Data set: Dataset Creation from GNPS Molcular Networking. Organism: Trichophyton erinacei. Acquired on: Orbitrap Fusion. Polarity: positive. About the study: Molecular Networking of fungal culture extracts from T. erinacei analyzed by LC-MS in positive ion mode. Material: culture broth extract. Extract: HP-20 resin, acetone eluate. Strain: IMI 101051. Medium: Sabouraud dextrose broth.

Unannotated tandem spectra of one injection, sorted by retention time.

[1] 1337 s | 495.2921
373.148[1] 423.374[7] 441.401[12] 457.662[1] 458.708[2] 459.390[100] 460.298[1] 477.341[90] 478.230[5]

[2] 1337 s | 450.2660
162.983[5] 180.903[2] 211.161[3] 255.173[4] 256.249[2] 359.748[29] 360.813[3] 361.709[2] 377.762[2] 391.172[100] 392.168[18] 393.168[1] 404.791[67] 405.777[15] 433.097[1]

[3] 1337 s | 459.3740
155.050[2] 177.206[3] 183.139[5] 203.248[3] 211.191[5] 213.233[2] 215.164[3] 255.245[4] 271.227[4] 273.217[2] 275.211[4] 301.189[4] 313.327[2] 343.260[7] 355.274[10] 361.274[3] 373.325[25] 405.341[4] 423.342[58] 424.080[2] 441.331[100] 442.303[4]

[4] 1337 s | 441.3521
165.011[2] 183.130[2] 193.008[4] 201.174[3] 203.190[2] 211.201[7] 227.193[3] 231.156[4] 259.241[2] 271.164[15] 273.158[2] 275.223[3] 301.284[2] 343.280[7] 355.310[16] 368.286[2] 371.329[4] 385.377[3] 405.448[7] 422.303[3] 423.287[100] 424.257[13]

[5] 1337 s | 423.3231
159.135[18] 187.124[39] 201.109[25] 213.114[25] 215.103[16] 217.235[14] 229.223[35] 241.272[21] 253.114[15] 255.104[50] 257.265[23] 269.172[17] 281.268[33] 283.067[17] 283.944[16] 295.182[40] 299.229[17] 321.233[15] 325.269[26] 337.265[45] 367.373[32] 405.314[100]

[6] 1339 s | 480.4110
144.107[100] 145.092[8] 162.115[13] 200.134[37] 201.080[4] 218.150[7] 263.219[2] 393.326[73] 394.302[22] 436.369[91] 437.387[28] 438.416[2]

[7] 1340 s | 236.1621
72.913[16] 74.897[27] 83.001[8] 83.898[15] 84.989[43] 86.976[40] 94.984[5] 101.123[15] 103.036[16] 119.046[6] 131.053[100] 131.914[6] 144.047[96] 158.948[7] 160.165[5] 162.104[25] 163.024[6] 192.040[14] 202.954[4] 218.208[28] 219.040[3]

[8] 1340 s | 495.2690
423.337[5] 441.350[14] 458.091[2] 458.747[1] 459.372[100] 460.229[4] 475.911[2] 477.298[91] 478.199[4]

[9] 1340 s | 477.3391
211.227[2] 275.182[1] 343.306[2] 355.286[1] 373.289[2] 401.319[2] 405.243[1] 423.349[10] 424.256[2] 441.355[19] 442.422[2] 459.364[100] 460.377[9]

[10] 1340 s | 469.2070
139.162[1] 146.991[73] 161.061[2] 169.108[2] 177.011[5] 178.002[1] 323.240[100] 324.333[27] 325.159[1] 345.255[63] 346.169[12] 346.794[2] 408.036[2] 424.519[1] 425.180[45] 426.283[13]

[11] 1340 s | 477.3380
163.005[6] 181.134[3] 237.271[3] 275.200[2] 281.232[4] 355.133[4] 373.453[3] 401.202[2] 405.250[2] 417.239[97] 418.166[30] 419.366[4] 423.399[10] 424.298[2] 434.405[2] 440.321[2] 441.356[20] 442.260[2] 445.773[4] 458.270[2] 459.363[100] 460.322[8]

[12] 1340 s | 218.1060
136.019[10] 138.008[6] 144.063[12] 145.042[4] 147.073[8] 159.168[3] 160.047[3] 161.096[4] 162.125[10] 164.114[8] 166.059[3] 172.080[100] 173.005[12] 175.160[5] 176.132[5] 177.047[6] 189.160[7] 190.042[50] 191.094[7] 199.048[4] 200.057[17] 200.989[4]
